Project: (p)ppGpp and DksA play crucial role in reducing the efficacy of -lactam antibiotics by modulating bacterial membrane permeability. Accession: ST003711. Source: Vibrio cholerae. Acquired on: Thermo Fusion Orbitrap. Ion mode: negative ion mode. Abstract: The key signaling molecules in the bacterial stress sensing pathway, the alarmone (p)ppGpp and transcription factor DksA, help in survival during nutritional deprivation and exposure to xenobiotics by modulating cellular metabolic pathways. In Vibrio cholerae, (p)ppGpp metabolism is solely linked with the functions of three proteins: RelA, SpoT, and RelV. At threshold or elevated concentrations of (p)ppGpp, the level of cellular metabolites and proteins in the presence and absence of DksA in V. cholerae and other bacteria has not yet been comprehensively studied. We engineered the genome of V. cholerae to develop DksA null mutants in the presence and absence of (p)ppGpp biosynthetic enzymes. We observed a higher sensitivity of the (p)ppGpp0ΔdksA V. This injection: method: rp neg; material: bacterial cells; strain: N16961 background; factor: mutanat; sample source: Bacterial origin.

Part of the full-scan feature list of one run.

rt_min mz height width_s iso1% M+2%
3.92 335.0611 2.8e5 7 - -
3.92 330.0693 1.7e5 5 - -
3.92 303.0503 9.7e4 5 - -
3.92 403.0485 5.0e4 5 - -
3.95 282.0846 2.8e6 7 11 -
3.95 438.5842 8.7e5 16 33 -
3.95 350.0720 3.1e5 7 - -
3.95 328.0901 2.0e5 7 - -
3.95 345.0802 1.7e5 7 - -
3.95 318.0612 1.4e5 7 - -
3.95 367.0622 5.1e4 5 - -
4.00 878.1758 4.7e4 16 41 11
4.03 439.5869 8.6e4 16 5 -
4.03 603.6614 6.6e4 16 54 -
4.03 131.0348 6.3e4 9 - -
4.03 122.0246 5.2e4 11 - -
4.06 373.1003 2.6e5 7 - -
4.09 203.0561 5.6e4 7 - -
4.15 146.9385 4.9e4 23 - -
4.18 119.9468 4.6e4 34 - -
4.21 127.0399 3.8e4 7 - -
4.24 462.0670 4.2e5 9 15 3
4.24 588.6561 9.4e4 11 60 -
4.24 484.0490 6.2e4 9 - -
4.24 230.5299 4.6e4 9 - -
4.27 167.0349 1.1e5 5 - -
4.27 244.0828 8.2e4 7 - -
4.27 162.8390 5.1e4 94 - -
4.30 283.0686 8.0e5 7 10 -
4.33 595.6639 2.4e6 9 50 -
4.33 606.6549 2.3e5 9 42 -
4.33 622.1195 1.9e5 9 56 -
4.33 261.0552 1.4e5 7 - -
4.33 351.0560 8.2e4 7 - -
4.33 617.6460 5.4e4 9 52 -
4.33 368.0462 3.7e4 7 - -
4.36 119.9468 4.9e4 9 - -
4.39 274.0934 8.4e5 7 12 -
4.39 260.0777 4.8e4 5 - -
4.51 446.0721 4.8e4 9 19 -
4.51 101.0242 3.7e4 69 - -
4.54 477.1728 1.0e5 7 - -
4.54 382.5506 6.0e4 19 - -
4.54 146.9385 4.7e4 73 - -
4.56 93.0077 4.8e4 21 - -
4.59 806.3433 4.0e4 7 37 -
4.65 115.9205 5.6e4 103 - -
4.71 646.2581 9.0e4 5 - -
4.77 259.1301 1.2e5 9 11 -
4.77 535.0847 6.0e4 14 45 -
4.83 82.9717 3.5e4 147 - -
4.89 101.0242 3.8e4 37 - -
4.92 218.1034 3.2e5 5 - -
4.95 185.0455 7.0e5 7 9 -
4.95 141.0556 4.9e5 7 - -
4.95 97.0657 3.6e5 5 - -
4.95 207.0275 2.4e5 5 - -
4.95 325.0792 1.0e5 7 - -
4.95 275.0152 7.2e4 5 - -
4.95 160.8419 5.1e4 62 - -
4.95 270.0233 4.6e4 5 - -
5.04 102.9566 5.7e4 69 - -
5.13 324.0951 1.2e6 7 14 -
5.13 387.0909 8.5e4 7 - -
5.13 370.1006 5.1e4 5 - -
5.13 360.0719 4.9e4 5 - -
5.13 460.0701 3.8e4 7 - -
5.15 717.2952 4.0e5 7 29 -
5.15 392.0826 1.5e5 7 - -
5.15 532.2626 6.6e4 7 - -
5.18 309.0842 2.8e5 5 - -
5.18 149.0276 1.5e5 7 - -
5.21 102.9566 6.5e4 11 - -
5.27 728.2286 1.8e5 7 34 8
5.27 117.0555 1.0e5 9 - -
5.27 160.8419 3.9e4 68 - -
5.27 750.2107 3.7e4 5 39 -
5.30 403.5559 3.5e4 23 33 -
5.36 145.0505 1.0e5 9 7 -
5.36 122.0246 5.4e4 78 - -
5.42 93.0077 4.6e4 20 - -
5.51 181.0506 5.7e4 7 - -
5.54 726.2130 1.1e5 9 30 -
5.54 115.9205 6.3e4 14 - -
5.54 271.1665 3.5e4 5 - -
5.57 547.0638 1.6e5 9 40 -
5.66 342.0879 6.9e4 7 - -
5.66 229.0289 5.3e4 7 - -
5.78 93.0077 4.9e4 27 - -
5.78 122.0246 4.7e4 14 - -
5.81 129.0556 1.1e5 9 8 -
5.84 146.9385 3.9e4 12 - -
5.84 130.9440 3.5e4 32 - -
5.90 221.9469 7.6e4 277 - -
5.93 100.9334 3.4e4 133 - -
5.98 138.0559 4.2e4 7 - -
5.98 146.9385 3.9e4 243 - -
6.01 122.0246 5.1e4 28 - -
6.04 115.9205 6.2e4 37 - -
6.07 784.1504 1.9e5 7 32 6
